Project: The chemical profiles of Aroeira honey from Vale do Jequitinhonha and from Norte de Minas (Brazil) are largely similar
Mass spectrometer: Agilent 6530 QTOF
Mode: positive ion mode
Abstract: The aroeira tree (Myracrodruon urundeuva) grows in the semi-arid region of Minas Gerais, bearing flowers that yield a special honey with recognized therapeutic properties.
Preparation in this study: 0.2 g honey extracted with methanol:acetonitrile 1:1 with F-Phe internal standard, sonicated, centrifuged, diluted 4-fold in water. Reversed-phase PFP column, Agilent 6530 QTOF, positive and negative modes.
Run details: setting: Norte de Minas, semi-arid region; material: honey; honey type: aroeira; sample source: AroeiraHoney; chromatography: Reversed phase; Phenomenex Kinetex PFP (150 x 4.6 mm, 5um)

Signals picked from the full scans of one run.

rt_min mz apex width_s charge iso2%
2.36 229.117 1.3e3 4 - -
2.37 118.086 3.1e3 5 - -
2.37 445.088 3.1e3 2 - -
2.37 280.996 2.7e3 3 - -
2.37 231.097 2.4e3 3 - -
2.37 316.995 1.7e3 4 - -
2.37 332.967 1.2e3 3 - -
2.37 213.087 1.2e3 5 - -
2.37 144.981 1.2e3 3 - -
2.38 451.030 4.3e3 5 1 44
2.38 348.128 2.8e3 5 - -
2.38 279.041 2.4e3 4 - -
2.38 497.057 2.3e3 3 - -
2.38 130.992 1.8e3 4 - -
2.38 428.178 1.6e3 4 - -
2.38 254.995 1.5e3 4 - -
2.39 437.056 4.5e3 3 - -
2.39 265.051 4.1e3 4 - -
2.39 244.120 4.0e3 3 - -
2.39 272.965 3.9e3 4 - -
2.39 241.081 3.3e3 2 - -
2.39 252.142 3.0e3 2 - -
2.39 190.105 2.5e3 3 - -
2.39 169.008 2.4e3 5 - -
2.39 218.103 2.2e3 4 - -
2.39 398.164 2.0e3 3 - -
2.39 314.134 2.0e3 2 - -
2.39 508.165 1.9e3 2 - -
2.39 126.970 1.7e3 4 - -
2.39 388.120 1.7e3 4 - -
2.39 255.100 1.6e3 5 - -
2.39 277.049 1.6e3 2 - -
2.39 114.997 1.6e3 4 - -
2.39 252.955 1.5e3 3 - -
2.39 412.183 1.5e3 4 - -
2.39 368.153 1.4e3 8 - -
2.39 114.092 1.2e3 2 - -
2.39 202.074 1.1e3 4 - -
2.39 250.129 4.8e3 4 - -
2.39 247.040 4.8e3 3 - -
2.39 234.990 4.7e3 3 - -
2.39 325.071 4.6e3 3 - -
2.39 307.061 4.1e3 3 - -
2.39 290.126 4.1e3 6 - -
2.39 220.116 4.0e3 3 - -
2.39 187.018 3.9e3 4 - -
2.39 102.055 3.4e3 3 - -
2.39 252.108 3.3e3 4 - -
2.39 126.947 3.2e3 4 - -
2.39 124.991 2.7e3 8 - -
2.39 229.029 2.7e3 4 - -
2.39 152.024 2.4e3 7 - -
2.39 449.000 2.3e3 3 - -
2.39 185.029 1.9e3 5 - -
2.39 259.039 1.8e3 3 - -
2.39 125.034 1.7e3 7 - -
2.39 405.051 1.5e3 5 - -
2.39 101.007 1.5e3 8 - -
2.39 220.082 1.5e3 5 - -
2.39 174.074 1.4e3 4 - -
2.39 350.141 1.3e3 6 - -
2.39 597.109 1.3e3 3 - -
2.39 102.968 1.3e3 4 - -
2.39 172.973 1.3e3 4 - -
2.39 399.082 1.2e3 4 - -
2.39 414.159 1.2e3 3 - -
2.40 161.029 4.7e3 5 - -
2.40 216.979 4.6e3 3 - -
2.40 290.124 4.2e3 6 - -
2.40 155.022 3.0e3 2 - -
2.40 486.182 2.9e3 15 - -
2.40 289.055 2.9e3 4 - -
2.40 245.054 2.1e3 3 - -
2.40 202.107 2.0e3 4 - -
2.40 140.024 1.8e3 6 - -
2.40 495.019 1.7e3 3 - -
2.40 308.172 1.3e3 5 - -
2.40 174.046 1.2e3 7 - -
2.40 426.161 1.2e3 8 - -
2.41 547.144 4.6e3 2 - -
2.41 383.114 4.6e3 4 - -
2.41 337.023 4.2e3 4 - -
2.41 759.162 3.4e3 2 - -
2.41 433.020 3.2e3 2 - -
2.41 451.613 2.7e3 3 - -
2.41 542.153 2.7e3 3 - -
2.41 305.074 2.7e3 2 - -
2.41 738.152 2.3e3 2 - -
2.41 277.104 2.0e3 3 - -
2.41 268.104 1.6e3 4 - -
2.41 243.018 1.4e3 8 - -
2.41 172.061 1.3e3 8 - -
2.41 622.671 1.2e3 4 - -
2.41 242.101 1.1e3 4 - -
2.42 709.198 5.1e3 2 - -
2.42 364.095 4.8e3 3 - -
2.42 704.212 4.3e3 2 - -
2.42 435.133 4.2e3 4 2 -
2.42 261.029 2.5e3 6 - -
2.42 541.644 2.3e3 2 - -
2.42 140.987 2.0e3 7 - -
2.42 173.029 2.0e3 4 - -
2.42 183.050 1.9e3 3 - -
2.42 857.762 1.9e3 3 - -
2.42 369.587 1.7e3 4 - -
2.42 439.053 1.7e3 3 - -
2.42 283.066 1.1e3 3 - -
2.43 259.092 3.4e3 4 - -
2.43 216.087 3.1e3 8 - -
2.43 270.065 3.0e3 3 - -
2.43 132.065 2.9e3 3 - -
2.43 110.012 2.3e3 5 - -
2.43 162.075 1.9e3 9 - -
2.43 186.076 1.9e3 11 - -
2.43 202.040 1.2e3 3 - -
2.44 649.219 2.8e3 7 - -
2.44 811.269 1.6e3 7 - -
2.44 784.221 1.4e3 2 - -
2.44 131.018 1.1e3 5 - -
2.44 282.075 3.1e3 7 - -
2.44 487.169 2.6e3 8 - -
2.44 198.971 2.0e3 8 - -
2.44 528.222 1.5e3 4 - -
2.44 198.096 1.1e3 8 - -
2.45 248.114 4.9e3 10 - -
2.45 522.203 2.5e3 5 - -
2.46 434.620 2.9e3 3 - -
2.46 266.123 2.8e3 9 - -
2.46 255.096 2.3e3 2 - -
2.46 102.092 2.1e3 3 - -
2.46 345.061 1.5e3 3 - -
2.47 489.101 4.0e3 4 - -
2.47 515.145 4.0e3 4 2 -
2.47 311.074 3.9e3 5 - -
2.47 137.022 2.9e3 7 - -
2.47 264.076 2.7e3 4 - -
2.47 152.986 2.4e3 6 - -
2.47 280.053 2.3e3 4 - -
2.47 379.031 1.7e3 5 - -
2.47 442.107 1.7e3 3 - -
2.47 506.142 1.5e3 2 - -
2.47 143.034 1.5e3 2 - -
2.47 238.072 1.5e3 5 - -
2.47 208.063 1.5e3 3 - -
2.47 849.241 1.4e3 2 - -
2.47 152.044 1.3e3 4 - -
2.47 170.038 1.3e3 4 - -
2.47 606.179 1.2e3 3 - -
2.47 775.237 1.1e3 5 - -
2.48 205.052 4.9e3 4 1 -
2.48 137.060 4.4e3 5 - -
2.48 180.087 3.7e3 10 - -
2.48 274.107 3.5e3 3 - -
2.48 101.024 3.4e3 5 - -
2.48 119.050 3.4e3 6 - -
2.48 256.082 2.7e3 6 - -
2.48 113.024 2.7e3 7 - -
2.48 425.112 2.6e3 2 - -
2.48 129.054 2.6e3 9 - -
2.48 183.062 2.5e3 3 - -
2.48 344.088 2.3e3 4 - -
2.48 213.078 2.3e3 4 - -
2.48 677.197 2.1e3 5 - -
2.48 630.224 1.9e3 5 - -
2.48 379.034 1.9e3 7 - -
2.48 147.076 1.9e3 6 - -
2.48 345.102 1.7e3 16 - -
2.48 261.096 1.5e3 4 - -
2.48 414.158 1.3e3 5 - -
2.48 767.730 1.3e3 3 - -
2.48 426.130 1.3e3 3 - -
2.48 651.156 1.2e3 2 - -
2.48 126.030 1.2e3 5 - -
2.48 197.044 1.1e3 5 - -
2.48 148.049 1.1e3 4 - -
2.49 247.082 5.2e3 6 - -
2.49 757.240 5.2e3 4 1 28
2.49 567.192 4.8e3 4 1 -
2.49 189.055 4.3e3 5 - -
2.49 161.061 4.1e3 6 - -
2.49 153.055 4.1e3 6 - -
2.49 541.154 3.6e3 4 - -
2.49 307.013 3.2e3 8 - -
2.49 901.280 2.9e3 6 1 24
2.49 182.997 2.9e3 9 - -
2.49 146.023 2.8e3 9 - -
2.49 243.086 2.6e3 5 - -
2.49 125.061 2.4e3 5 - -
2.49 405.141 2.0e3 4 - -
2.49 113.070 1.8e3 5 - -
2.49 703.206 1.8e3 4 - -
2.49 516.156 1.8e3 5 - -
2.49 167.070 1.5e3 6 - -
2.49 920.281 1.4e3 8 - -
2.49 839.247 1.3e3 3 - -
2.49 279.038 1.3e3 3 - -
2.49 217.071 1.2e3 6 - -
2.49 685.194 1.2e3 5 - -
2.49 450.161 1.2e3 3 - -
2.49 245.114 1.1e3 4 - -
